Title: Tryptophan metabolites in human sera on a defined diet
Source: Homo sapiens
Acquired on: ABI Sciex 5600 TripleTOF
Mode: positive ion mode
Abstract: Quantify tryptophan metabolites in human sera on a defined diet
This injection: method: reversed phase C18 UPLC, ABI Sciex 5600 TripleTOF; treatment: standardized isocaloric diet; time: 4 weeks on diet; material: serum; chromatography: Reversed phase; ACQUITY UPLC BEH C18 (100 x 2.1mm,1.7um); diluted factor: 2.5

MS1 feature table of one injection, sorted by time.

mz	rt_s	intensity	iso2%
389.306	943	1.2e2	-
186.174	943	7.7e1	-
381.306	945	2.8e2	-
477.372	945	1.3e2	-
445.425	945	8.9e1	-
431.439	945	6.9e1	-
443.392	945	5.9e1	-
376.361	948	7.2e2	27
393.131	948	3.6e2	-
493.168	948	2.6e2	-
466.229	948	2.0e2	-
433.416	948	1.7e2	-
149.146	948	1.7e2	-
383.359	948	1.2e2	-
301.177	948	1.1e2	-
285.310	950	5.5e2	-
353.218	950	2.6e2	-
309.332	950	1.7e2	-
415.199	950	1.7e2	-
371.207	950	1.4e2	-
311.292	950	1.3e2	-
323.259	950	1.2e2	-
429.297	950	1.2e2	-
489.885	950	1.0e2	-
394.346	950	9.4e1	-
295.182	950	8.1e1	-
473.399	952	8.6e2	-
385.338	952	6.6e2	-
467.353	952	4.0e2	-
341.305	952	3.8e2	-
427.354	952	3.5e2	-
423.307	952	2.7e2	-
407.385	952	2.7e2	-
297.273	952	2.1e2	-
337.273	952	1.7e2	-
297.310	952	1.6e2	-
489.376	952	1.4e2	-
425.299	952	8.3e1	-
92.043	952	7.3e1	-
84.003	952	6.2e1	-
249.211	952	6.2e1	-
51.013	952	5.9e1	-
103.963	952	5.4e1	-
241.278	955	1.1e2	-
425.323	955	9.4e1	-
242.307	955	7.1e1	-
409.427	957	7.2e2	-
238.242	957	1.6e2	-
313.179	957	1.3e2	-
229.166	957	9.4e1	-
185.190	957	8.2e1	-
105.078	957	6.8e1	-
221.214	957	4.8e1	-
57.056	957	4.5e1	-
351.338	959	9.2e1	-
151.126	959	8.2e1	-
235.193	959	7.4e1	-
279.411	961	6.2e2	-
265.275	961	3.9e2	-
435.322	961	2.7e2	-
210.207	961	2.5e2	-
55.011	961	1.8e2	-
217.216	961	1.0e2	-
53.847	961	6.5e1	-
56.015	961	5.1e1	-
74.065	961	4.6e1	-
399.265	964	5.8e2	-
184.188	964	4.4e2	-
359.355	964	3.8e2	-
179.197	964	3.8e2	-
156.152	964	3.4e2	-
391.374	964	3.4e2	-
262.280	964	3.2e2	-
196.190	964	3.0e2	-
165.179	964	3.0e2	-
224.224	964	2.8e2	-
412.322	964	2.8e2	-
277.245	964	2.8e2	-
391.881	964	2.6e2	-
114.101	964	2.6e2	-
142.135	964	2.6e2	-
163.164	964	2.2e2	-
175.165	964	2.1e2	-
182.171	964	2.0e2	-
128.118	964	1.9e2	-
396.378	964	1.7e2	-
257.200	964	1.6e2	-
189.182	964	1.5e2	-
342.820	964	1.5e2	-
371.401	964	1.5e2	-
212.222	964	1.5e2	-
179.160	964	1.2e2	-
390.821	964	1.2e2	-
225.228	964	1.0e2	-
154.136	964	9.7e1	-
203.200	964	9.0e1	-
370.353	966	8.2e2	-
341.342	966	6.5e2	-
67.033	966	5.2e2	-
159.624	966	2.8e2	-
